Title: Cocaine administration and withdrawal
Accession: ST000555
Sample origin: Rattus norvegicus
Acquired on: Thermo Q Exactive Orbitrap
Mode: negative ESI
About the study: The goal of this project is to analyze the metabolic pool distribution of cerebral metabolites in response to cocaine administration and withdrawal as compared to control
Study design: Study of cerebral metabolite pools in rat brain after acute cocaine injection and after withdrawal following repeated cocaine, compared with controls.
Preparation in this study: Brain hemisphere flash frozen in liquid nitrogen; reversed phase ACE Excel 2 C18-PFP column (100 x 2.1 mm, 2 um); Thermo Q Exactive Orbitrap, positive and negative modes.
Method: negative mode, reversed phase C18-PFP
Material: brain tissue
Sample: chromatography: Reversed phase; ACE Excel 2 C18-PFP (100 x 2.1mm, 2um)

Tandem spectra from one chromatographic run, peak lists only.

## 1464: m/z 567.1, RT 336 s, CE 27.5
strong (>30%): 311.4 336.4 337.3 339.4 364.5 365.5 518.5 534.6 535.6 548.9
medium (5-30%): 312.3 340.3 477.5 519.6

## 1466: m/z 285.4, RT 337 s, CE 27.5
strong (>30%): 266.3
medium (5-30%): 174.1 240.3 267.3 285.4
weak (<5%): 159.1 161.0 252.5 268.1

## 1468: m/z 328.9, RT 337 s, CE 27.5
strong (>30%): 283.2 311.2
medium (5-30%): 285.4 297.1 310.4 313.2
weak (<5%): 281.6 296.2 309.3 312.0 327.2 329.3

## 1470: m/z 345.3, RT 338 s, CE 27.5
strong (>30%): 313.3
medium (5-30%): 314.3
weak (<5%): 331.3

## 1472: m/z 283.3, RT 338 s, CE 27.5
strong (>30%): 265.1 283.3
medium (5-30%): 135.1 174.0 266.5
weak (<5%): 163.1 175.0 198.3 199.3 252.9

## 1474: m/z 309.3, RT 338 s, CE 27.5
strong (>30%): 291.3
medium (5-30%): 111.2 181.2 190.9 261.1 265.2 281.2 292.3 309.3
weak (<5%): 155.4 197.2 210.2 217.0 293.3

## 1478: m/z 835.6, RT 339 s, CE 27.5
strong (>30%): 255.2 391.1 553.3
medium (5-30%): 241.1 256.3 281.2 297.1 392.2 417.4 554.3 571.3 579.3 701.6 743.7

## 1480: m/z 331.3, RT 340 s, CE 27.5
strong (>30%): 313.3
medium (5-30%): 314.2
weak (<5%): 331.3

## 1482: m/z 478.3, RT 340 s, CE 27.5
strong (>30%): 281.3

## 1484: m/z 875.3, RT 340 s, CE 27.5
strong (>30%): 741.7 742.8
medium (5-30%): 728.7 743.7
weak (<5%): 597.4 813.4

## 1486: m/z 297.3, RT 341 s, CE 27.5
strong (>30%): 183.0 279.3 280.4 281.2 297.3
medium (5-30%): 167.2 170.2 184.0 253.4 254.4 278.1 282.1 282.8 294.2

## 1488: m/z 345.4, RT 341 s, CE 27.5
strong (>30%): 313.3
medium (5-30%): 314.3
weak (<5%): 331.2
